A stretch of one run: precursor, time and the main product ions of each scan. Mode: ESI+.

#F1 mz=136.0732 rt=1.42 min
{"ms2": [[115.0240, 274], [117.9578, 194], [118.9417, 130], [136.0763, 999]]}

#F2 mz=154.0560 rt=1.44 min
{"ms2": [[106.9903, 120], [107.0278, 35], [108.0326, 80], [115.9915, 112], [125.0026, 95], [125.0436, 162], [125.0960, 190], [132.0422, 60], [134.9891, 107], [136.0686, 177], [150.0534, 183], [154.0558, 999]]}

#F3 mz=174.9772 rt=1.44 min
{"ms2": [[122.0163, 99], [129.0474, 211], [130.0370, 201], [138.9644, 108], [154.0579, 999], [156.9646, 304], [157.1435, 23], [157.9750, 159], [158.0006, 163], [163.0655, 201], [169.9481, 105]]}

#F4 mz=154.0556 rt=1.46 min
{"ms2": [[101.0253, 88], [110.0278, 104], [125.0056, 94], [125.0595, 77], [131.9748, 67], [132.0433, 211], [133.9784, 79], [134.9944, 86], [154.0569, 999]]}

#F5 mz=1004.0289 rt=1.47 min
{"ms2": [[399.8913, 92], [472.8432, 64], [661.9745, 46], [719.0001, 77], [724.6723, 68], [750.2563, 100], [757.7905, 105], [792.6965, 61], [825.2303, 106], [866.3118, 52], [898.0978, 86], [921.6273, 141], [921.9929, 55], [943.9949, 999], [944.9859, 83], [945.0110, 74], [945.7792, 77], [952.6117, 63]]}

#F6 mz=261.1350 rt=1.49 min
{"ms2": [[132.0984, 139], [199.1094, 21], [234.0693, 70], [244.1208, 51], [247.1051, 26], [261.1316, 999]]}

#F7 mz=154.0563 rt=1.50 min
{"ms2": [[93.0292, 69], [101.0254, 189], [125.0049, 363], [141.0537, 253], [154.0576, 999]]}

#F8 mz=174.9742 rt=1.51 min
{"ms2": [[120.9648, 586], [130.0516, 284], [141.0502, 999], [143.0979, 156], [154.0544, 944], [156.9637, 715], [159.2040, 257]]}

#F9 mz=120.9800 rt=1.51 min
{"ms2": [[84.9596, 999], [102.9738, 285], [120.9802, 771]]}

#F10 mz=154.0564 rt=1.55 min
{"ms2": [[100.9914, 108], [106.9958, 145], [146.9977, 86], [154.0567, 999]]}

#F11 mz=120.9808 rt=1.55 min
{"ms2": [[79.0173, 204], [80.0144, 246], [84.9595, 906], [102.9716, 830], [120.9801, 999]]}

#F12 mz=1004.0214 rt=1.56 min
{"ms2": [[157.0838, 135], [388.8690, 119], [429.0814, 250], [572.7507, 115], [768.6964, 93], [836.6848, 105], [841.9507, 112], [872.0248, 101], [902.0099, 77], [908.7752, 45], [939.1211, 138], [943.9969, 999], [944.1292, 91], [945.0073, 293], [945.0705, 94], [946.3097, 162], [950.2648, 87], [999.9568, 96]]}

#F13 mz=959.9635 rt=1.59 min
{"ms2": [[129.0495, 54], [358.9463, 13], [405.9775, 11], [479.4453, 15], [559.1207, 13], [769.6146, 46], [822.1110, 50], [824.8259, 42], [837.6260, 28], [845.7479, 28], [851.6608, 46], [853.9150, 35], [868.0911, 34], [934.7950, 46], [940.9729, 72], [946.6339, 24], [959.9661, 999]]}

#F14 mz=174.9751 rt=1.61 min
{"ms2": [[96.9987, 172], [115.0033, 151], [125.0004, 240], [129.0181, 258], [132.0428, 589], [138.9631, 154], [154.0564, 433], [156.9687, 250], [157.9610, 180], [158.0018, 428], [174.9744, 999]]}

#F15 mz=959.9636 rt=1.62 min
{"ms2": [[507.5172, 149], [545.9523, 82], [664.9091, 59], [728.6717, 98], [751.7204, 61], [763.6465, 113], [764.7529, 111], [786.0864, 125], [798.6458, 56], [798.7894, 112], [801.0645, 138], [805.6407, 57], [839.6237, 77], [844.8317, 102], [881.1265, 82], [902.0562, 104], [940.9962, 95], [959.9714, 999]]}

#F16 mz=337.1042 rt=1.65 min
{"ms2": [[224.9101, 164], [245.9120, 130], [254.8938, 76], [265.0825, 127], [270.1192, 87], [290.1941, 70], [318.9001, 61], [319.0197, 133], [335.1617, 61], [337.1036, 999]]}

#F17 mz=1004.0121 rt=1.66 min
{"ms2": [[84.0803, 78], [157.0936, 98], [213.0398, 56], [545.9324, 21], [646.9091, 66], [759.0806, 52], [759.7601, 126], [769.9559, 57], [792.7464, 125], [809.7275, 99], [903.0086, 59], [930.7482, 23], [944.0031, 999], [944.0682, 158], [944.2001, 70], [944.9955, 179], [945.2761, 37], [947.2269, 30]]}

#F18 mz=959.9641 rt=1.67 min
{"ms2": [[488.9059, 44], [614.2761, 40], [628.6967, 49], [704.9197, 51], [724.7617, 42], [729.8619, 80], [742.1649, 54], [758.3542, 37], [765.1506, 55], [768.7999, 48], [801.5359, 29], [831.4615, 51], [847.6558, 34], [879.6299, 40], [922.0125, 29], [941.4918, 64], [957.9887, 79], [959.9602, 999]]}

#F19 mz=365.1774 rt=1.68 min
{"ms2": [[193.0992, 99], [303.0905, 151], [310.2497, 99], [365.1772, 999]]}

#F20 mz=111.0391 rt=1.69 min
{"ms2": [[79.0180, 999], [87.0022, 404], [88.0217, 330], [92.0605, 37], [97.0318, 390], [100.0324, 679]]}

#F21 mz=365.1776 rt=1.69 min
{"ms2": [[193.0522, 60], [264.0506, 62], [282.9829, 16], [288.9088, 99], [289.9433, 81], [302.8638, 99], [303.0911, 194], [305.0876, 48], [313.8886, 55], [335.8590, 84], [347.9001, 63], [363.2386, 58], [365.1763, 999]]}

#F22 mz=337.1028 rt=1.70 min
{"ms2": [[170.0600, 77], [171.1028, 51], [212.9213, 118], [291.0766, 151], [299.1888, 139], [300.9775, 84], [302.0316, 109], [306.9038, 126], [319.1974, 105], [329.8834, 81], [337.1034, 999]]}

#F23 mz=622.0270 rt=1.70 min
{"ms2": [[163.9887, 127], [246.9209, 100], [269.9306, 75], [274.9313, 147], [288.9358, 86], [332.8579, 105], [350.9499, 89], [392.8267, 86], [393.9712, 120], [428.9034, 79], [446.8676, 110], [456.8861, 125], [475.9916, 127], [540.0088, 82], [541.0163, 101], [558.0319, 108], [580.0743, 94], [622.0268, 999]]}

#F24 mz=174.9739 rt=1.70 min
{"ms2": [[114.0873, 292], [115.0421, 410], [125.0050, 388], [138.9487, 375], [143.0162, 393], [146.0329, 462], [148.0470, 598], [154.0598, 999], [156.9700, 353], [158.0012, 362], [169.8039, 384]]}

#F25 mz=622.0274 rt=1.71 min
{"ms2": [[232.9166, 92], [254.9176, 105], [267.9367, 92], [287.9435, 88], [288.9304, 96], [292.9195, 107], [357.2234, 93], [373.8396, 93], [445.0732, 90], [490.2927, 87], [501.3409, 93], [533.0018, 120], [534.1560, 98], [540.0108, 194], [546.1581, 87], [547.7361, 100], [568.3951, 107], [622.0270, 999]]}

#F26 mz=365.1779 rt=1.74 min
{"ms2": [[115.0005, 10], [158.1182, 38], [206.9273, 32], [221.1505, 8], [290.3356, 42], [305.2028, 43], [317.9480, 34], [319.0954, 31], [321.1145, 30], [337.8943, 26], [339.8665, 43], [345.1983, 32], [363.2552, 46], [365.1792, 999]]}

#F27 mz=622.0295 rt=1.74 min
{"ms2": [[147.0137, 63], [267.9395, 96], [269.9335, 70], [289.9335, 71], [290.9092, 80], [311.9616, 65], [331.9614, 74], [349.2269, 67], [374.7965, 64], [393.8194, 84], [393.9745, 71], [455.3690, 76], [496.9208, 68], [537.7229, 65], [539.4627, 107], [539.9927, 72], [556.2787, 66], [622.0275, 999]]}

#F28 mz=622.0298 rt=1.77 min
{"ms2": [[252.9094, 70], [254.9274, 117], [264.9321, 81], [269.0518, 85], [274.9283, 76], [283.9446, 77], [296.9088, 77], [329.9578, 92], [334.8943, 70], [353.9702, 114], [374.9650, 79], [413.9765, 71], [437.8407, 68], [477.9839, 200], [518.7885, 84], [540.0146, 103], [600.7005, 113], [622.0262, 999]]}

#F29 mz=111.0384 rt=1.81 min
{"ms2": [[91.0252, 785], [97.0326, 663], [100.0327, 999], [100.0856, 175]]}

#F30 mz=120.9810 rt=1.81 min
{"ms2": [[84.9589, 999], [87.0393, 136], [102.9696, 315], [120.9809, 272]]}

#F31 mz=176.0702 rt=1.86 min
{"ms2": [[113.0371, 148], [116.9498, 114], [122.9143, 138], [125.0001, 150], [130.0473, 196], [132.0415, 157], [154.0517, 127], [156.9744, 49], [157.0480, 132], [158.9735, 118], [159.9694, 156], [163.0273, 97], [163.0543, 193], [176.0697, 999]]}

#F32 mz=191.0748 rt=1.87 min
{"ms2": [[113.9625, 101], [120.0326, 222], [138.0397, 161], [143.9950, 203], [144.0558, 159], [154.9645, 155], [162.0121, 278], [164.0632, 59], [175.0274, 180], [191.0740, 999]]}

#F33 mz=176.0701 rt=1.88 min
{"ms2": [[87.0414, 63], [100.9896, 49], [106.9900, 77], [110.0325, 61], [119.0377, 97], [132.0425, 198], [138.9547, 76], [142.9866, 57], [148.0176, 29], [150.1009, 36], [154.0578, 334], [154.0852, 49], [154.1439, 25], [156.9737, 28], [158.9781, 81], [159.9687, 59], [173.0144, 74], [176.0712, 999]]}

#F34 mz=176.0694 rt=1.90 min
{"ms2": [[100.9955, 52], [113.0725, 58], [118.9976, 42], [132.0443, 400], [141.9582, 34], [154.0564, 221], [156.9652, 136], [157.9635, 48], [158.9677, 40], [163.0326, 67], [176.0699, 999]]}

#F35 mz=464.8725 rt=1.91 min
{"ms2": [[131.9985, 129], [176.9144, 116], [266.1355, 129], [307.1210, 127], [351.1350, 999], [353.8698, 120], [368.8855, 118], [369.8718, 145], [373.1113, 401], [377.9636, 170], [392.0033, 158], [419.1284, 183], [420.8376, 116], [426.8680, 127], [430.0408, 234], [444.8454, 165], [446.8647, 348], [447.8928, 190]]}

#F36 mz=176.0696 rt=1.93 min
{"ms2": [[88.0111, 6], [113.9634, 26], [131.8248, 12], [132.0453, 28], [137.0114, 22], [140.9595, 20], [143.0126, 9], [153.9499, 27], [154.0590, 191], [154.1727, 8], [158.0026, 45], [158.9750, 25], [163.0234, 20], [167.0260, 16], [167.0644, 23], [171.1435, 9], [176.0699, 999]]}

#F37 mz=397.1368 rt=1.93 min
{"ms2": [[171.0256, 23], [207.0548, 22], [219.0531, 78], [225.0689, 20], [233.0649, 25], [237.0666, 40], [261.8225, 21], [263.0845, 76], [264.0853, 45], [289.0963, 20], [307.1079, 170], [308.1137, 34], [328.1281, 23], [351.1345, 999], [352.1378, 122], [353.1374, 34], [369.8744, 23], [376.8709, 23]]}

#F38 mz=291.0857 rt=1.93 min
{"ms2": [[123.0434, 982], [125.0478, 171], [139.0363, 999], [139.0606, 288], [147.0436, 150], [151.0330, 168], [157.0867, 193], [161.0569, 321], [161.0842, 170], [163.0353, 163], [163.0788, 153], [165.0479, 304], [166.0836, 153], [189.0621, 136], [203.0666, 136], [208.9136, 143], [273.1897, 190], [291.0822, 864]]}

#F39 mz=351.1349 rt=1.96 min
{"ms2": [[139.0363, 94], [189.0593, 291], [192.0338, 42], [214.9102, 66], [263.0877, 173], [279.1435, 74], [281.0895, 55], [314.8699, 83], [315.1773, 132], [331.2153, 69], [332.9015, 142], [347.9917, 90], [349.1951, 211], [351.1371, 999]]}

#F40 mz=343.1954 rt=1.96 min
{"ms2": [[101.0604, 452], [133.0877, 272], [145.0907, 455], [200.1440, 165], [247.0913, 116], [269.9111, 70], [297.1657, 64], [302.9440, 145], [303.8946, 263], [313.9798, 214], [314.8888, 174], [317.1010, 180], [323.8695, 139], [329.8946, 345], [341.2744, 272], [343.1973, 999]]}

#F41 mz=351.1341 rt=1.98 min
{"ms2": [[95.0831, 92], [219.0598, 57], [219.0878, 69], [220.0829, 105], [236.8715, 125], [242.9437, 115], [244.9166, 92], [253.9901, 100], [263.0817, 336], [307.1102, 134], [308.1021, 70], [315.0012, 94], [321.6607, 106], [331.1503, 91], [339.9138, 93], [340.9001, 74], [349.1443, 87], [351.1378, 999]]}

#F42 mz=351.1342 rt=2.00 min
{"ms2": [[139.0336, 42], [206.1065, 89], [207.0474, 81], [219.0533, 87], [245.0652, 56], [263.0856, 115], [268.9573, 68], [269.1075, 37], [271.0678, 69], [303.1898, 95], [307.1032, 197], [314.8763, 95], [335.2198, 62], [339.8835, 84], [343.9232, 66], [351.1345, 999]]}

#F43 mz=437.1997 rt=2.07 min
{"ms2": [[173.0922, 18], [267.9641, 35], [277.0975, 19], [290.0120, 11], [301.0826, 16], [303.9313, 25], [325.2339, 13], [345.0009, 15], [350.1506, 18], [351.1291, 12], [374.8473, 6], [377.1737, 12], [378.0069, 16], [378.2017, 27], [393.1332, 24], [405.1676, 22], [406.1576, 17], [437.1981, 999]]}

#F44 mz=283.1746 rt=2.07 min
{"ms2": [[89.0623, 890], [133.0839, 999], [139.0768, 517], [165.0908, 448], [177.1106, 954], [178.1253, 620], [191.0354, 109], [203.0388, 500], [208.0647, 448], [221.1358, 540], [222.1073, 425], [227.8860, 683], [239.1487, 833], [256.9191, 379], [263.2375, 333], [263.9079, 316], [264.0777, 442], [273.9695, 500]]}

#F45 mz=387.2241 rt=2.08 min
{"ms2": [[101.0591, 174], [117.0529, 84], [145.0858, 149], [263.0989, 94], [263.1451, 54], [281.1605, 72], [284.0498, 50], [307.1125, 115], [332.8662, 66], [341.2392, 69], [351.1353, 132], [353.0306, 52], [359.2416, 79], [370.0748, 57], [377.2645, 79], [385.0118, 71], [385.2554, 64], [387.2226, 999]]}

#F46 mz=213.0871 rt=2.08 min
{"ms2": [[123.0450, 79], [149.0602, 104], [155.1053, 50], [155.8026, 61], [160.0587, 61], [167.0615, 39], [170.9603, 86], [176.9254, 76], [191.0778, 176], [193.0352, 92], [207.0560, 94], [213.0886, 999]]}

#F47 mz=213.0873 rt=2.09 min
{"ms2": [[123.9702, 87], [125.9823, 55], [153.0851, 45], [154.0552, 88], [160.0573, 268], [161.0638, 69], [169.0713, 66], [182.0682, 25], [188.9757, 71], [191.0802, 211], [194.9926, 101], [205.0463, 66], [210.9665, 68], [213.0878, 999]]}

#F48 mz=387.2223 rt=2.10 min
{"ms2": [[101.0701, 216], [163.0982, 105], [181.0882, 106], [219.0548, 130], [225.1291, 170], [254.9036, 106], [271.1809, 109], [282.8878, 117], [292.9023, 103], [321.1283, 109], [332.8758, 112], [343.2068, 120], [351.1308, 336], [357.2489, 133], [368.8729, 116], [372.8122, 105], [385.0955, 150], [387.2199, 999]]}

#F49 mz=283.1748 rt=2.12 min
{"ms2": [[86.0968, 64], [89.0578, 334], [107.0717, 87], [133.0874, 401], [133.1254, 58], [135.1117, 75], [137.0669, 87], [151.0979, 69], [177.1150, 314], [178.1141, 82], [195.1208, 77], [223.0873, 56], [239.1470, 198], [239.2377, 37], [260.0844, 75], [265.1515, 41], [266.9495, 84], [283.1765, 999]]}

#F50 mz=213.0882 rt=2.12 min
{"ms2": [[111.0938, 42], [145.0535, 143], [160.0588, 221], [169.0614, 52], [183.0719, 42], [191.0759, 129], [192.0327, 68], [193.9398, 65], [195.1249, 54], [196.9178, 54], [213.0888, 999]]}

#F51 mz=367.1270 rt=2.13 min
{"ms2": [[161.9568, 66], [165.9926, 75], [189.0372, 52], [189.0867, 56], [207.0557, 182], [218.1428, 57], [219.1475, 67], [233.1204, 66], [251.0894, 63], [252.0898, 53], [277.0893, 98], [307.1467, 53], [321.1230, 999], [322.1295, 147], [323.1237, 85], [324.2202, 95], [326.1385, 87], [349.2730, 47]]}

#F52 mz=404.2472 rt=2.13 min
{"ms2": [[119.0676, 336], [191.9783, 227], [206.0816, 230], [288.1015, 384], [290.8432, 426], [303.8376, 234], [325.0577, 240], [336.3221, 266], [342.8159, 221], [343.1263, 451], [343.2347, 307], [344.1184, 221], [352.8909, 237], [368.8387, 317], [368.8628, 263], [386.8824, 256], [387.2239, 999], [388.2334, 618]]}

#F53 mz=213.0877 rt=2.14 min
{"ms2": [[99.9374, 25], [134.0143, 72], [135.0245, 50], [138.0427, 80], [142.9816, 86], [145.0537, 86], [145.8435, 22], [154.0561, 117], [160.0519, 88], [160.1393, 23], [167.0598, 78], [188.9707, 75], [191.0689, 61], [194.9547, 86], [196.1229, 56], [213.0900, 999]]}

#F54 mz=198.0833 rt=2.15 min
{"ms2": [[132.0405, 53], [144.1346, 10], [153.0449, 43], [154.0578, 115], [173.0334, 39], [174.9694, 56], [175.0260, 18], [176.0679, 464], [184.9617, 41], [189.0386, 51], [191.2175, 15], [198.0826, 999]]}

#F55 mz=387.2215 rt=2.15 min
{"ms2": [[89.0610, 123], [99.0424, 108], [107.0704, 201], [133.0860, 134], [145.0868, 227], [175.0952, 95], [181.1088, 108], [211.0747, 125], [225.1327, 154], [281.1666, 118], [282.1506, 117], [325.1817, 152], [334.8555, 97], [350.8751, 167], [366.3979, 132], [368.8701, 115], [377.2673, 99], [387.2250, 999]]}

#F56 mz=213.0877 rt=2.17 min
{"ms2": [[133.9660, 83], [138.0876, 70], [150.0623, 36], [154.0546, 115], [160.0547, 297], [166.0990, 57], [170.9626, 83], [175.1181, 74], [182.0668, 80], [192.0421, 71], [213.0881, 999]]}

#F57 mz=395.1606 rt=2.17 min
{"ms2": [[158.0867, 74], [182.0947, 59], [203.0444, 64], [216.0527, 49], [239.1460, 49], [248.9691, 48], [249.0653, 47], [261.0515, 50], [263.0815, 50], [294.9066, 64], [307.1083, 212], [308.0555, 90], [313.1717, 67], [313.1998, 56], [340.9293, 48], [351.1461, 50], [359.9453, 53], [395.1620, 999]]}

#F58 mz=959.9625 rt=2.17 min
{"ms2": [[295.0915, 925], [373.3626, 431], [415.9454, 768], [516.7930, 862], [677.9865, 473], [758.2966, 420], [771.5699, 116], [775.2768, 599], [776.5192, 252], [787.8929, 841], [904.0043, 420], [922.7419, 631], [941.4735, 999], [949.9980, 788], [957.9970, 547]]}

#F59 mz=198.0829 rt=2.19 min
{"ms2": [[100.9914, 12], [123.0377, 10], [139.0414, 12], [143.0061, 14], [152.0635, 13], [154.0578, 170], [161.0003, 12], [163.0292, 31], [163.0642, 10], [167.0670, 11], [171.0327, 10], [175.0281, 14], [176.0708, 188], [177.0809, 12], [179.9834, 9], [189.0421, 10], [193.0353, 27], [198.0828, 999]]}

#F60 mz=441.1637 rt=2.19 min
{"ms2": [[176.0307, 22], [189.0426, 16], [207.0566, 17], [219.0560, 52], [237.0631, 49], [251.0831, 23], [263.0812, 85], [281.0908, 31], [289.0979, 26], [307.1081, 121], [308.1100, 34], [333.1288, 19], [351.1284, 87], [352.1302, 24], [395.1582, 999], [395.2427, 16], [396.1626, 241], [397.1555, 50]]}

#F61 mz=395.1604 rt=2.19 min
{"ms2": [[159.0379, 47], [193.0449, 36], [219.0447, 31], [221.0975, 34], [223.0876, 31], [251.0880, 38], [307.1046, 148], [308.0912, 39], [328.3855, 66], [333.1194, 36], [335.1799, 35], [351.1313, 152], [364.0107, 50], [370.1951, 33], [382.9538, 69], [393.1706, 142], [393.2901, 53], [395.1644, 999]]}

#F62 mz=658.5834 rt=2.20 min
{"ms2": [[147.0786, 72], [154.0530, 77], [176.0688, 81], [198.0860, 999], [199.0896, 83], [200.0841, 107], [240.1270, 64], [280.1548, 65], [307.1170, 73], [312.0674, 61], [388.8993, 59], [479.8254, 54], [512.9146, 73], [513.7358, 56], [513.8998, 57], [525.4307, 70], [562.9482, 54], [565.9727, 55]]}

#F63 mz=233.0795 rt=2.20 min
{"ms2": [[133.9814, 364], [142.9980, 348], [151.1429, 130], [151.1770, 51], [166.0575, 300], [183.0681, 285], [184.0759, 303], [198.9240, 310], [199.1284, 303], [221.9205, 212], [233.0791, 999]]}

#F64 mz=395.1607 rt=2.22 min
{"ms2": [[211.0239, 122], [214.1229, 26], [219.0605, 92], [220.0565, 50], [247.1412, 61], [250.8696, 89], [262.1506, 98], [263.0292, 119], [263.0771, 243], [266.9982, 80], [307.1039, 139], [329.3535, 18], [351.1316, 127], [352.8895, 87], [391.1820, 77], [393.1777, 75], [395.1656, 999]]}

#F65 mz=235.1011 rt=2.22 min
{"ms2": [[110.0314, 100], [146.0426, 91], [148.9851, 35], [182.0676, 154], [182.8264, 29], [191.0735, 79], [198.9335, 71], [199.0031, 78], [201.0068, 72], [204.0824, 106], [213.0922, 175], [217.1022, 86], [223.0435, 58], [225.0586, 69], [235.1010, 999]]}

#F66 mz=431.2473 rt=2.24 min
{"ms2": [[107.0701, 128], [145.0872, 108], [163.0949, 353], [251.1575, 141], [262.1180, 103], [302.9346, 118], [304.0909, 115], [307.1849, 160], [310.8634, 157], [316.1566, 149], [316.8876, 132], [351.2365, 106], [361.3827, 188], [377.1442, 112], [383.1994, 108], [395.1668, 314], [410.9789, 132], [431.2512, 999]]}

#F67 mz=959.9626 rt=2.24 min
{"ms2": [[129.0519, 191], [350.9662, 248], [469.8299, 206], [471.9294, 165], [492.1402, 106], [498.1537, 521], [535.1346, 181], [565.9614, 90], [620.7416, 181], [678.8518, 150], [701.3053, 44], [740.3746, 258], [777.6490, 237], [825.9712, 209], [878.6088, 181], [898.7370, 186], [959.9580, 999]]}

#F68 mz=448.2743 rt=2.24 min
{"ms2": [[99.0491, 193], [101.0230, 131], [101.0588, 274], [107.0702, 127], [119.0080, 119], [119.0562, 124], [119.0724, 215], [133.0859, 225], [271.1682, 104], [379.1936, 396], [380.2073, 135], [387.2205, 146], [393.8187, 168], [430.9237, 129], [431.2535, 999], [432.2481, 246], [446.0178, 120], [448.2702, 444]]}

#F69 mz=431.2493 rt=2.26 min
{"ms2": [[99.0436, 50], [133.0872, 75], [145.0798, 52], [153.0525, 49], [163.0954, 92], [171.1089, 51], [189.1110, 62], [201.1098, 49], [207.1247, 77], [281.1604, 47], [293.8313, 56], [313.1819, 58], [324.8235, 44], [368.0897, 46], [368.8758, 43], [387.2333, 69], [395.1529, 130], [431.2467, 999]]}

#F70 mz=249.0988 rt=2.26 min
{"ms2": [[97.0285, 63], [123.0396, 68], [127.0281, 87], [137.0111, 62], [140.0507, 81], [152.0413, 61], [163.0305, 103], [187.0239, 64], [205.0704, 68], [211.0715, 70], [211.2145, 70], [231.0620, 80], [232.0919, 52], [233.0319, 47], [233.0866, 161], [242.9925, 55], [247.1412, 40], [249.0991, 999]]}

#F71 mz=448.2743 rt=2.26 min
{"ms2": [[99.0443, 134], [133.0871, 124], [145.0885, 183], [163.0960, 184], [177.0013, 90], [179.1212, 110], [249.1022, 105], [281.1583, 143], [288.1026, 106], [307.0336, 95], [316.8930, 100], [379.1961, 608], [394.3178, 96], [401.1904, 99], [411.1337, 94], [431.2482, 999], [432.2582, 282], [448.2786, 146]]}

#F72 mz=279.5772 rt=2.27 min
{"ms2": [[159.0983, 149], [180.9251, 161], [185.0846, 159], [187.9776, 131], [208.0454, 240], [213.0081, 184], [213.9260, 159], [219.0143, 186], [234.0561, 178], [258.0016, 218], [259.0616, 470], [259.1182, 238], [261.0547, 163], [263.0974, 218], [268.0679, 999], [268.2344, 153], [269.9352, 157], [277.0776, 547]]}

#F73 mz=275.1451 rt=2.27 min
{"ms2": [[124.9851, 35], [167.0693, 31], [173.0099, 42], [191.0607, 29], [234.9554, 66], [243.7518, 36], [247.1471, 48], [248.9389, 45], [249.0919, 58], [253.0093, 38], [257.0364, 70], [257.2546, 97], [257.9698, 29], [268.0673, 43], [273.1954, 31], [275.1463, 999]]}

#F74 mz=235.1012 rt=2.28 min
{"ms2": [[145.0536, 36], [160.0571, 55], [167.0643, 61], [167.1975, 15], [177.0860, 43], [182.0715, 189], [187.0257, 20], [193.0392, 30], [196.0693, 12], [198.9291, 54], [204.0818, 30], [210.9588, 10], [210.9795, 27], [216.9392, 24], [219.1414, 24], [228.9709, 14], [230.9946, 15], [235.1005, 999]]}

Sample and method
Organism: Homo sapiens
Mass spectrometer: maXis
Preparation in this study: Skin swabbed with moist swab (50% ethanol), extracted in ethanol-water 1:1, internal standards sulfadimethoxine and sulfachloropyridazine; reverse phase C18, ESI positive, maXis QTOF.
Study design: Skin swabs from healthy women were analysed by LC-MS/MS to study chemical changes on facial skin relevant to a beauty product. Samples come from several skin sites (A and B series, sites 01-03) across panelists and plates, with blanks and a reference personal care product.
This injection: method: C18 reverse phase, ESI positive, maXis; extract: ethanol-water 1:1; clinical group: healthy; material: facial skin swab
Title: Shiseido skin samples
Tags: skin, beauty products
Accession: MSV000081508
